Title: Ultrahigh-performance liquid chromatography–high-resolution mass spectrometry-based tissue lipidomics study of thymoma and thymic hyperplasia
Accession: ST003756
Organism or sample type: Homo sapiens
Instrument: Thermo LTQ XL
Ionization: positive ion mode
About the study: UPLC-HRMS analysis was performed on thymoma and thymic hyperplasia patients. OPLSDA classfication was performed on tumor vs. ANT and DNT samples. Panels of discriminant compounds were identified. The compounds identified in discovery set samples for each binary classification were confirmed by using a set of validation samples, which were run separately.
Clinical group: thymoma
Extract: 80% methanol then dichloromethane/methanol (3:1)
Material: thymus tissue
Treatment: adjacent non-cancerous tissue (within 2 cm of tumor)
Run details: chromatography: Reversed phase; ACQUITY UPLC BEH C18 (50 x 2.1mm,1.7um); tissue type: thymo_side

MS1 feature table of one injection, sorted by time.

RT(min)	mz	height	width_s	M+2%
0.55	558.263	1.0e4	5	-
0.55	618.136	1.0e4	4	-
0.55	105.041	9.4e3	5	-
0.55	316.175	9.0e3	5	-
0.55	585.293	8.8e3	4	-
0.55	596.243	8.8e3	5	-
0.55	157.170	8.8e3	4	-
0.55	143.048	8.7e3	5	-
0.55	634.234	8.6e3	4	-
0.55	259.237	8.5e3	4	-
0.55	210.170	8.2e3	5	-
0.55	640.304	8.1e3	7	-
0.55	198.681	7.3e3	10	-
0.55	511.306	7.3e3	7	-
0.55	315.378	6.2e3	5	-
0.57	542.269	5.0e4	5	-
0.57	112.086	4.9e4	5	-
0.57	273.167	4.5e4	5	-
0.57	584.280	4.0e4	5	-
0.57	158.117	3.3e4	7	-
0.57	104.102	3.1e4	8	-
0.57	580.248	3.0e4	7	-
0.57	568.285	2.9e4	8	-
0.57	186.148	2.6e4	5	-
0.57	541.210	2.5e4	5	-
0.57	200.164	2.2e4	5	-
0.57	193.143	1.7e4	4	-
0.57	528.289	1.7e4	7	-
0.57	524.258	1.6e4	5	-
0.57	331.208	1.6e4	4	-
0.57	258.110	1.5e4	9	-
0.57	552.289	1.5e4	5	-
0.57	331.273	1.3e4	5	-
0.57	606.261	1.3e4	5	-
0.57	244.190	1.2e4	8	-
0.57	622.258	1.1e4	7	-
0.57	133.096	1.0e4	4	-
0.57	572.255	1.0e4	5	-
0.57	258.206	8.1e3	6	-
0.57	232.154	5.4e3	5	-
0.58	532.263	3.4e4	6	-
0.58	148.060	2.9e4	9	-
0.58	214.180	2.3e4	5	-
0.58	334.294	2.2e4	5	-
0.58	624.274	2.1e4	6	-
0.58	576.289	1.9e4	5	-
0.58	230.175	1.6e4	5	-
0.58	474.282	1.5e4	12	-
0.58	632.252	1.5e4	9	-
0.58	602.243	1.4e4	5	-
0.58	608.315	1.4e4	6	-
0.58	633.257	1.1e4	4	-
0.58	106.950	9.7e3	4	-
0.58	584.316	9.0e3	5	-
0.58	239.125	7.1e3	4	-
0.60	228.196	5.1e4	4	-
0.60	526.274	4.2e4	5	-
0.60	594.300	2.3e4	7	-
0.60	251.184	2.2e4	4	-
0.60	175.118	2.2e4	10	-
0.60	198.686	2.0e4	10	-
0.60	794.743	1.8e4	11	-
0.60	476.261	1.8e4	6	-
0.60	592.285	1.7e4	8	-
0.60	508.264	1.5e4	6	-
0.60	460.230	1.4e4	10	-
0.60	568.320	1.2e4	5	-
0.60	586.250	7.5e3	4	-
0.61	818.406	6.0e4	5	-
0.61	460.250	4.5e4	9	-
0.61	432.259	3.8e4	4	-
0.61	147.112	3.5e4	9	-
0.61	415.202	3.1e4	9	-
0.61	460.289	2.6e4	13	-
0.61	526.287	2.5e4	10	-
0.61	326.085	9.8e3	6	-
0.61	260.258	9.8e3	4	-
0.61	546.303	9.0e3	4	-
0.63	274.261	7.1e4	8	-
0.63	659.329	6.6e4	5	-
0.63	141.065	2.2e4	4	-
0.63	710.456	2.0e4	5	-
0.63	461.285	1.9e4	8	-
0.63	460.244	1.9e4	11	-
0.63	359.362	1.9e4	9	-
0.63	351.252	1.8e4	4	-
0.63	252.217	1.2e4	6	-
0.63	156.076	9.4e3	8	-
0.63	502.279	9.1e3	8	-
0.63	578.305	8.4e3	10	-
0.63	648.272	7.2e3	8	-
0.63	189.097	6.9e3	8	-
0.64	196.802	4.2e4	8	-
0.64	478.318	4.0e4	8	-
0.64	433.252	3.9e4	5	-
0.64	536.332	3.6e4	8	-
0.64	851.392	3.3e4	5	-
0.64	479.322	2.4e4	5	-
0.64	108.060	2.1e4	7	-
0.64	534.315	2.0e4	8	-
0.64	387.285	1.8e4	5	-
0.64	732.499	1.8e4	5	-
0.64	406.351	1.7e4	7	-
0.64	474.257	1.7e4	7	-
0.64	851.409	1.7e4	5	-
0.64	965.860	1.2e4	7	-
0.64	115.068	1.2e4	10	-
0.64	196.884	9.3e3	15	-
0.66	500.274	5.8e4	13	-
0.66	275.283	5.1e4	6	-
0.66	576.325	1.7e4	7	-
0.66	192.138	1.6e4	6	-
0.66	794.757	1.6e4	8	-
0.66	536.295	1.4e4	7	-
0.66	618.151	1.2e4	7	-
0.66	269.165	9.3e3	5	-
0.66	315.385	8.3e3	7	-
0.66	616.419	8.1e3	5	-
0.66	871.328	8.0e3	4	-
0.66	312.252	7.5e3	14	-
0.66	275.597	7.0e3	5	-
0.66	302.195	6.6e3	6	-
0.66	310.237	6.2e3	8	-
0.67	306.255	6.2e4	5	34
0.67	196.805	3.9e4	6	-
0.67	516.269	3.1e4	8	-
0.67	283.741	3.0e4	15	-
0.67	555.523	2.9e4	4	-
0.67	273.493	2.7e4	8	-
0.67	198.689	2.6e4	6	-
0.67	244.263	2.2e4	6	-
0.67	214.253	1.8e4	4	-
0.67	560.295	1.8e4	10	-
0.67	429.272	1.7e4	9	-
0.67	432.290	1.5e4	5	-
0.67	621.272	1.3e4	10	-
0.67	244.227	1.2e4	7	-
0.67	486.282	9.9e3	9	-
0.67	196.724	8.8e3	14	-
0.67	711.461	8.7e3	4	-
0.67	227.200	8.6e3	4	-
0.67	190.790	7.3e3	5	-
0.69	518.285	5.6e4	6	-
0.69	274.250	5.3e4	6	-
0.69	437.174	4.4e4	5	-
0.69	200.237	3.3e4	4	-
0.69	554.342	2.9e4	5	-
0.69	496.300	2.1e4	8	-
0.69	180.686	1.7e4	11	-
0.69	274.206	1.5e4	7	-
0.69	460.317	1.4e4	4	-
0.69	236.113	1.4e4	5	-
0.69	416.205	1.2e4	5	-
0.69	538.348	1.2e4	7	-
0.69	719.964	1.1e4	5	-
0.69	600.422	9.5e3	4	-
0.69	158.153	9.2e3	9	-
0.69	241.467	8.8e3	7	-
0.69	544.299	8.4e3	13	-
0.69	258.100	7.1e3	6	-
0.69	504.294	6.9e3	4	-
0.70	494.285	4.6e4	7	-
0.70	304.299	2.5e4	6	-
0.70	686.459	2.4e4	5	-
0.70	170.066	1.9e4	15	-
0.70	198.692	1.7e4	9	-
0.70	741.978	1.4e4	6	-
0.70	675.436	1.2e4	4	-
0.70	354.262	1.1e4	5	-
0.70	302.268	9.6e3	6	-
0.70	328.247	7.7e3	10	-
0.70	719.461	7.5e3	7	-
0.70	697.450	7.5e3	5	-
0.70	786.003	6.5e3	4	-
0.72	530.231	4.9e4	5	-
0.72	196.807	2.5e4	5	-
0.72	439.189	2.3e4	5	-
0.72	343.294	1.9e4	6	-
0.72	268.227	1.2e4	4	-
0.72	546.316	1.1e4	4	-
0.72	741.475	8.7e3	5	-
0.72	807.518	6.5e3	5	-
0.72	292.180	5.5e3	6	-
0.73	278.247	6.7e4	5	70
0.73	294.242	5.3e4	5	-
0.73	112.086	3.7e4	18	-
0.73	194.200	3.1e4	6	-
0.73	162.112	3.0e4	7	-
0.73	322.237	3.0e4	5	-
0.73	562.311	2.9e4	5	-
0.73	708.283	1.9e4	5	-
0.73	357.310	1.7e4	4	-
0.73	364.283	1.0e4	5	-
0.73	342.299	9.2e3	12	-
0.73	328.232	8.9e3	7	-
0.73	253.180	7.8e3	6	-
0.75	294.206	5.1e4	5	-
0.75	316.320	2.1e4	6	-
0.75	339.299	2.0e4	6	-
0.75	332.118	1.2e4	5	-
